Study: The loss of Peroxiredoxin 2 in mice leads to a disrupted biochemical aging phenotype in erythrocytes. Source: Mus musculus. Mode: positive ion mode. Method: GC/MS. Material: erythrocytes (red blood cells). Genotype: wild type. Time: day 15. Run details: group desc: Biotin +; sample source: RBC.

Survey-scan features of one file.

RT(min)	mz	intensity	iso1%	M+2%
8.05	206.1	9.2e4	-	-
8.07	193.0	1.6e5	-	-
8.07	131.3	9.8e4	-	-
8.07	76.0	9.3e4	-	-
8.07	102.0	7.0e4	-	-
8.07	180.2	2.3e5	-	-
8.07	208.1	2.0e5	-	-
8.07	148.1	1.9e5	-	-
8.07	146.3	1.5e5	-	-
8.07	298.2	1.3e5	-	-
8.07	117.1	1.2e5	-	-
8.07	103.1	1.2e5	-	-
8.07	104.0	1.1e5	-	-
8.07	132.4	1.1e5	-	-
8.07	192.0	1.0e5	-	-
8.07	78.0	1.0e5	-	-
8.07	145.5	9.9e4	-	-
8.07	178.2	7.7e4	-	-
8.07	63.1	7.1e4	-	-
8.07	153.2	7.0e4	-	-
8.07	151.0	6.8e4	-	-
8.07	58.2	6.8e4	-	-
8.07	123.1	6.3e4	-	-
8.07	270.1	2.3e5	-	-
8.07	206.6	2.1e5	-	-
8.07	271.2	1.2e5	-	-
8.07	59.1	1.2e5	-	-
8.07	149.1	1.1e5	-	-
8.07	269.3	1.0e5	-	-
8.07	133.1	9.7e4	-	-
8.07	91.1	7.4e4	-	-
8.07	121.8	6.9e4	-	-
8.08	280.9	1.0e5	-	-
8.09	205.1	1.0e5	-	-
8.10	205.5	7.9e4	-	-
8.11	100.0	1.2e5	-	-
8.11	188.2	6.5e4	-	-
8.12	218.3	8.8e4	-	-
8.13	69.3	7.7e4	-	-
8.14	146.5	1.9e5	-	-
8.14	66.1	7.7e4	-	-
8.14	258.9	6.1e4	-	-
8.15	154.2	2.8e5	-	-
8.15	148.2	2.7e5	-	-
8.15	121.7	1.1e5	-	-
8.15	146.0	1.1e5	-	-
8.15	58.1	1.1e5	-	-
8.15	228.3	1.0e5	-	-
8.15	145.5	8.6e4	-	-
8.15	71.9	2.7e5	-	-
8.15	133.1	1.9e5	-	-
8.15	59.1	1.6e5	-	-
8.15	130.9	1.3e5	-	-
8.15	149.1	1.1e5	-	-
8.15	86.2	8.4e4	-	-
8.15	71.0	8.3e4	-	-
8.15	112.1	8.0e4	-	-
8.15	99.9	7.0e4	-	-
8.15	57.1	6.1e4	-	-
8.15	114.8	6.1e4	-	-
8.15	229.4	1.4e5	-	-
8.15	69.0	8.8e4	-	-
8.17	231.2	1.5e5	-	-
8.17	140.2	1.1e5	-	-
8.17	299.3	9.1e4	-	-
8.18	74.6	1.4e5	-	-
8.19	96.1	9.3e4	-	-
8.19	132.8	7.7e4	-	-
8.21	209.1	9.7e4	-	-
8.22	314.1	1.9e5	20	-
8.22	206.6	1.7e5	-	-
8.22	74.1	8.2e4	-	-
8.22	171.2	7.4e4	-	-
8.23	447.2	7.3e4	39	-
8.24	74.1	7.2e4	-	-
8.27	146.5	1.0e5	-	-
8.27	191.1	9.3e4	-	-
8.27	206.5	1.6e5	-	-
8.28	221.2	1.4e5	17	-
8.28	148.0	9.8e4	-	-
8.30	263.2	1.6e5	-	-
8.30	192.0	6.5e4	-	-
8.30	264.3	6.7e4	-	-
8.31	281.1	1.1e5	-	-
8.32	191.2	8.2e4	-	-
8.32	133.1	8.1e4	-	-
8.32	69.1	7.5e4	-	-
8.32	72.0	6.1e4	-	-
8.33	149.2	6.3e4	-	-
8.34	208.1	1.7e5	-	-
8.35	130.9	6.3e4	-	-
8.37	133.3	7.0e4	-	-
8.37	193.0	6.5e4	-	-
8.37	281.2	8.8e4	-	-
8.38	205.0	7.0e4	-	-
8.38	314.2	6.5e4	-	-
8.38	100.1	1.8e5	7	11
8.38	143.1	1.6e5	15	-
8.38	329.2	1.2e5	-	-
8.38	330.3	8.2e4	-	-
8.38	191.1	7.5e4	-	-
8.38	292.2	7.0e4	-	-
8.39	114.3	8.0e4	-	-
8.40	76.1	7.3e4	-	-
8.41	145.9	6.2e4	-	-
8.41	299.2	6.0e4	-	-
8.43	75.4	7.9e4	-	-
8.44	203.3	7.4e4	-	-
8.44	72.5	2.4e5	-	-
8.44	209.1	9.0e4	-	-
8.45	217.1	6.8e4	-	-
8.45	86.3	6.5e4	-	-
8.47	299.2	7.2e4	-	-
8.47	133.2	9.1e4	-	-
8.47	260.2	2.0e5	21	-
8.48	146.6	1.1e5	-	-
8.49	154.3	8.4e4	-	-
8.49	206.1	7.8e4	-	-
8.49	96.1	6.4e4	-	-
8.50	131.2	7.2e4	-	-
8.50	206.4	9.1e4	-	-
8.50	129.0	6.9e4	-	-
8.51	191.1	8.2e4	-	-
8.51	214.2	7.0e4	-	-
8.52	299.2	1.1e5	-	-
8.52	133.1	7.7e4	-	-
8.52	59.1	6.3e4	-	-
8.53	132.9	7.5e4	-	-
8.57	58.2	6.0e4	-	-
8.57	84.2	6.5e4	-	-
8.57	149.0	7.3e4	-	-
8.59	281.1	1.2e5	-	-
8.60	66.0	6.0e4	-	-
8.60	72.4	1.4e5	-	-
8.60	206.0	1.1e5	-	-
8.61	146.4	1.1e5	-	-
8.66	210.1	6.2e4	-	-
8.66	211.1	2.9e5	-	-
8.66	299.1	2.2e5	-	-
8.66	217.0	1.9e5	-	-
8.66	133.1	1.3e5	-	-
8.67	369.1	2.9e5	19	-
8.67	300.2	1.0e5	33	-
8.67	72.4	1.0e5	-	-
8.67	217.3	1.7e5	-	-
8.67	225.2	1.2e5	-	-
8.67	131.0	6.0e4	-	-
8.67	209.1	1.1e5	-	-
8.67	227.1	7.1e4	-	-
8.68	72.1	1.1e5	-	-
8.68	59.0	6.5e4	-	-
8.69	206.5	1.5e5	-	-
8.69	283.1	8.2e4	27	-
8.69	225.1	7.8e4	-	-
8.70	212.1	7.2e4	-	-
8.71	146.8	2.3e5	-	-
8.72	191.1	8.1e4	-	-
8.73	96.3	6.4e4	-	-
8.74	206.3	8.1e4	-	-
8.75	221.1	9.5e4	-	-
8.76	355.2	9.0e4	21	-
8.76	133.1	9.0e4	-	-
8.76	281.0	8.9e4	-	-
8.77	176.1	7.7e4	-	-
8.78	208.1	1.7e5	-	-
8.78	191.3	6.4e4	-	-
8.79	145.2	6.3e4	-	-
8.79	102.0	1.4e5	-	-
8.79	141.1	1.3e5	-	-
8.79	69.0	1.3e5	-	-
8.79	115.1	9.0e4	-	-
8.79	100.1	7.0e4	-	-
8.79	348.3	6.9e4	-	-
8.79	162.2	6.7e4	-	-
8.79	130.4	6.6e4	-	-
8.80	69.3	6.9e4	-	-
8.81	146.0	7.5e4	-	-
8.82	130.9	9.7e4	-	-
8.82	96.2	7.6e4	-	-
8.82	202.2	6.9e4	-	-
8.82	74.1	2.9e5	-	-
8.82	71.9	2.0e5	-	-
8.82	84.1	1.7e5	-	-
8.82	218.2	1.6e5	-	-
8.82	133.1	1.6e5	-	-
8.82	56.1	1.2e5	-	-
8.82	127.2	1.0e5	-	-
8.82	77.0	2.4e5	-	-
8.82	230.2	1.6e5	-	-
8.82	129.1	1.4e5	-	-
8.82	244.3	1.2e5	-	-
8.82	59.1	1.2e5	-	-
8.82	221.2	1.1e5	-	-
8.82	100.2	1.1e5	-	-
8.82	220.5	7.8e4	-	-
8.82	204.2	7.7e4	-	-
8.82	219.1	6.5e4	-	-
8.83	206.6	1.0e5	-	-
8.83	76.1	7.5e4	-	-
8.84	355.2	6.4e4	-	-
8.84	205.0	6.2e4	-	-
8.86	257.2	1.6e5	-	-
8.86	241.1	9.6e4	-	-
8.86	119.1	6.8e4	-	-
8.87	216.2	6.5e4	-	-
8.87	188.2	1.5e5	-	-
8.89	221.2	9.9e4	-	-
8.89	77.2	6.3e4	-	-
8.90	281.2	1.3e5	-	-
8.90	206.3	1.1e5	-	-
8.90	149.0	6.6e4	-	-
8.90	191.2	7.3e4	-	-
8.90	401.0	6.1e4	-	-
8.90	193.1	6.1e4	-	-
8.91	355.2	9.2e4	-	-
8.91	267.2	6.6e4	-	-
8.92	72.4	7.4e4	-	-
8.93	96.1	8.7e4	-	-
8.95	205.5	6.5e4	-	-
8.95	146.3	6.1e4	-	-
8.96	298.8	6.5e4	-	-
8.97	148.1	7.6e4	-	-
8.97	69.0	7.2e4	-	-
8.97	149.1	6.5e4	-	-
8.98	72.4	8.3e4	-	-
9.00	281.1	8.5e4	-	-
9.01	209.1	1.0e5	-	-
9.01	133.1	6.9e4	-	-
9.03	206.4	1.6e5	-	-
9.04	131.1	7.8e4	-	-
9.05	208.1	1.9e5	-	-
9.06	209.2	8.1e4	-	-
9.07	117.2	1.1e5	-	-
9.07	131.2	7.9e4	-	-
9.07	257.3	7.9e4	-	-
9.07	145.1	8.2e4	-	-
9.08	74.1	1.1e5	-	-
9.08	453.3	8.1e4	49	-
9.08	450.3	1.1e5	-	-
9.08	133.2	9.0e4	-	-
9.08	449.0	6.7e4	-	-
9.08	299.2	2.2e5	31	19
9.08	453.1	1.4e5	29	-
9.11	69.1	7.4e4	-	-
9.11	146.3	1.0e5	-	-
9.12	76.2	7.2e4	-	-
9.13	96.4	8.9e4	-	-
9.14	190.7	6.5e4	-	-
9.14	299.2	6.3e4	-	-
9.16	148.1	9.5e4	-	-
9.16	72.2	9.2e4	-	-
9.16	116.1	7.2e4	-	-
9.16	132.7	6.4e4	-	-
9.17	282.1	6.4e4	-	-
9.18	206.3	9.3e4	-	-
9.18	281.0	8.1e4	-	-
9.18	133.1	1.1e5	-	-
9.18	209.1	8.8e4	-	-
9.18	205.7	6.5e4	-	-
9.20	206.5	1.1e5	-	-
9.20	96.0	6.3e4	-	-
9.21	193.2	7.8e4	-	-
9.21	66.0	6.0e4	-	-
9.24	96.1	7.5e4	-	-
9.25	146.5	9.6e4	-	-
9.25	209.2	9.5e4	-	-
9.26	191.1	7.4e4	-	-
9.29	78.1	2.2e5	-	-
9.29	65.0	1.4e5	-	-
9.29	69.0	1.2e5	-	-
9.29	76.6	1.1e5	-	-
9.29	106.0	8.8e4	-	-
9.29	134.2	7.5e4	-	-
9.29	51.1	6.2e4	-	-
9.29	57.2	2.4e5	9	-
9.29	55.1	2.4e5	-	-
9.29	119.1	2.0e5	-	-
9.29	104.1	1.7e5	-	-
9.29	79.1	1.6e5	-	-
9.29	217.5	1.4e5	-	-
9.29	89.2	1.3e5	-	-
9.29	65.2	1.2e5	-	-
9.29	103.2	1.0e5	-	-
9.29	56.1	9.0e4	-	-
9.29	85.2	8.4e4	-	-
9.30	71.1	2.1e5	-	-
9.30	70.1	9.1e4	-	-
9.30	117.1	8.1e4	-	-
9.30	147.9	6.6e4	-	-
9.33	96.1	8.1e4	-	-
9.33	206.4	1.6e5	-	-
9.34	148.2	1.1e5	-	-
9.34	291.5	1.6e5	-	-
9.34	189.2	1.5e5	-	-
9.34	119.2	1.0e5	-	-
9.34	204.6	9.8e4	-	-
9.34	262.2	9.3e4	22	-
9.34	190.2	9.1e4	-	-
9.34	163.3	6.6e4	-	-
9.35	261.1	2.8e5	-	-
9.35	165.1	2.5e5	-	-
9.35	145.1	1.9e5	-	-
9.35	77.0	1.9e5	-	-
9.35	203.1	1.7e5	-	-
9.35	128.2	1.6e5	-	-
9.35	131.0	1.6e5	-	-
9.35	129.1	1.4e5	-	-
9.35	105.1	1.4e5	14	-
9.35	91.0	1.1e5	-	-
9.35	161.2	1.1e5	-	-
9.35	76.1	1.0e5	-	-
9.35	71.2	9.7e4	-	-
9.35	191.1	8.9e4	-	-
9.35	220.3	8.5e4	-	-
9.35	117.1	7.8e4	-	-
9.35	144.3	7.5e4	-	-
9.35	166.0	7.5e4	-	-
9.35	143.1	7.2e4	-	-
9.35	130.0	6.8e4	-	-
9.35	88.1	6.7e4	-	-
9.35	149.0	6.6e4	-	-
9.35	56.2	6.6e4	-	-
9.35	289.4	6.6e4	-	-
9.35	141.3	6.5e4	-	-
9.35	72.0	2.1e5	-	-
9.35	55.2	1.6e5	-	-
9.35	219.2	1.5e5	-	-
9.35	115.1	1.4e5	-	-
9.35	281.2	1.1e5	-	-
9.35	146.1	1.1e5	-	-
9.35	179.2	1.0e5	-	-
9.35	69.1	9.4e4	-	-
9.35	116.1	9.0e4	-	-
9.35	127.2	6.2e4	-	-
9.36	133.1	1.0e5	-	-
9.36	205.8	6.3e4	-	-
9.38	209.2	9.2e4	-	-
9.40	74.5	9.0e4	-	-
9.40	96.1	6.6e4	-	-
9.40	319.1	7.7e4	-	-
9.41	74.1	1.9e5	-	-
9.41	230.3	9.6e4	-	-
9.41	102.1	1.1e5	-	-
9.41	128.1	1.0e5	-	-
9.41	114.9	7.7e4	-	-
9.41	203.2	6.8e4	-	-
9.41	131.9	6.2e4	-	-
9.42	83.2	7.9e4	-	-
9.45	146.6	1.2e5	-	-
9.45	78.0	6.1e4	-	-
9.46	217.1	1.8e5	-	-
9.46	72.4	1.1e5	-	-
9.46	218.2	8.5e4	-	-
9.46	221.1	7.4e4	17	-
9.46	131.2	6.6e4	-	-
9.46	128.1	1.6e5	-	-
9.46	55.1	1.1e5	-	-
9.46	129.0	8.7e4	-	-
9.46	100.1	6.8e4	-	-
9.47	149.1	6.2e4	-	-
9.48	206.6	1.3e5	-	-
9.50	299.1	8.9e4	-	-
9.50	211.1	6.4e4	-	-
9.51	74.1	6.5e4	-	-
9.51	193.2	6.3e4	-	-
9.55	200.6	1.3e5	-	-
9.55	172.0	9.0e4	-	-
9.55	330.3	8.3e4	-	-
9.55	304.3	7.8e4	-	-
9.56	225.6	2.5e5	-	-
9.56	345.2	2.4e5	8	12
9.56	200.0	2.3e5	-	-
9.56	149.1	2.2e5	-	-
9.56	301.2	2.1e5	-	-
9.56	125.4	1.9e5	-	-
9.56	113.1	1.8e5	-	-
9.56	100.1	1.5e5	-	-
9.56	344.3	1.4e5	-	-
9.56	316.1	1.3e5	-	-
9.56	206.3	1.2e5	-	-
9.56	304.1	1.2e5	-	-
9.56	209.1	1.1e5	24	-
9.56	302.3	9.3e4	-	-
9.56	260.3	9.1e4	-	-
9.56	112.3	8.7e4	-	-
9.56	126.8	8.4e4	-	-
9.56	221.2	8.1e4	-	-
9.56	254.8	7.2e4	-	-
9.56	116.1	7.2e4	-	-
9.56	291.4	6.8e4	-	-
9.56	152.5	6.4e4	-	-
9.56	305.1	6.4e4	-	-
9.56	70.1	6.1e4	-	-
9.56	220.2	6.1e4	-	-
9.56	131.1	2.9e5	-	-
9.56	139.2	2.7e5	-	-
9.56	133.2	2.5e5	-	-
9.56	202.4	2.2e5	-	-
9.56	129.1	2.2e5	-	-
9.56	132.2	2.1e5	-	-
